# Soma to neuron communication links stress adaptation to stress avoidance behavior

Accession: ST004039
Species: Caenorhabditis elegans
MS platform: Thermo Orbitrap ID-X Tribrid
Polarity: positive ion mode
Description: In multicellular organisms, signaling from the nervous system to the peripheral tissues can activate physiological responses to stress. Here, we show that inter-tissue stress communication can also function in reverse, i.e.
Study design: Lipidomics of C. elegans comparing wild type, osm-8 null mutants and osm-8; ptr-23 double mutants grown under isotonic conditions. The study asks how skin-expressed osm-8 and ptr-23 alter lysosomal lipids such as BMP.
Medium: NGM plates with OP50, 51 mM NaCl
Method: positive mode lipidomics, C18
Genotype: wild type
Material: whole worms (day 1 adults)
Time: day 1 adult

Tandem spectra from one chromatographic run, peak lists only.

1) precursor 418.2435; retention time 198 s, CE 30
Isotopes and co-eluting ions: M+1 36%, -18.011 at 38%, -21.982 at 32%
mz 284.1299; y 100
mz 215.1382; y 89
mz 97.0650; y 89
mz 90.9889; y 86

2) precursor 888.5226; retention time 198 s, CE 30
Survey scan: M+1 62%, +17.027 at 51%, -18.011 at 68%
mz 705.4357; y 3
mz 185.0770; y 3
mz 184.0732; y 100
mz 124.9998; y 2
mz 104.1071; y 2

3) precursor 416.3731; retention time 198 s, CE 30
mz 346.9578; y 30
mz 297.2798; y 100
mz 188.8277; y 30
mz 144.1374; y 32
mz 119.0855; y 54
mz 88.1121; y 56
mz 85.0284; y 45
mz 69.9307; y 33

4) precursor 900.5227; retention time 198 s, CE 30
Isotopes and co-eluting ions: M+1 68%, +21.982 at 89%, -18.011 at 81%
mz 717.4797; y 3
mz 185.0768; y 3
mz 184.0732; y 100
mz 125.0001; y 2

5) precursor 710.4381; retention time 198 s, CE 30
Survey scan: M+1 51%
mz 710.4327; y 2
mz 185.0765; y 3
mz 184.0731; y 100
mz 184.0522; y 4

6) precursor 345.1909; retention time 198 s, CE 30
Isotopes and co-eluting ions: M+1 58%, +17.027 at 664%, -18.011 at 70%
mz 214.8824; y 100
mz 65.6150; y 71
mz 56.9492; y 78
mz 56.4696; y 72

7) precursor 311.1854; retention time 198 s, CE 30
mz 306.7062; y 65
mz 206.0651; y 53
mz 123.1169; y 85
mz 109.1010; y 100

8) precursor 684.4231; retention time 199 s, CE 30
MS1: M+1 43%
mz 684.4197; y 4
mz 195.8869; y 2
mz 184.0732; y 100
mz 104.1073; y 4
mz 86.0962; y 3

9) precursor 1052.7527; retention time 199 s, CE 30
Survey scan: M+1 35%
mz 531.4053; y 16
mz 530.3986; y 24
mz 529.3993; y 15
mz 524.3624; y 12
mz 523.3589; y 18
mz 522.3586; y 19
mz 504.3461; y 6
mz 492.3055; y 6
mz 185.0772; y 17
mz 184.0731; y 100

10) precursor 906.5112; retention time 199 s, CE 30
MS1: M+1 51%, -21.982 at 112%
mz 847.4372; y 3
mz 723.4477; y 4
mz 185.0771; y 4
mz 184.0732; y 100
mz 125.0000; y 2

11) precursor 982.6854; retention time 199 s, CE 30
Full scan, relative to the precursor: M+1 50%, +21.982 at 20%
mz 530.4059; y 28
mz 529.4100; y 26
mz 184.0734; y 100
mz 134.0404; y 14
mz 104.1071; y 59

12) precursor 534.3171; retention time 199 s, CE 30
mz 346.7589; y 33
mz 184.0730; y 100
mz 104.1069; y 88
mz 95.0868; y 32
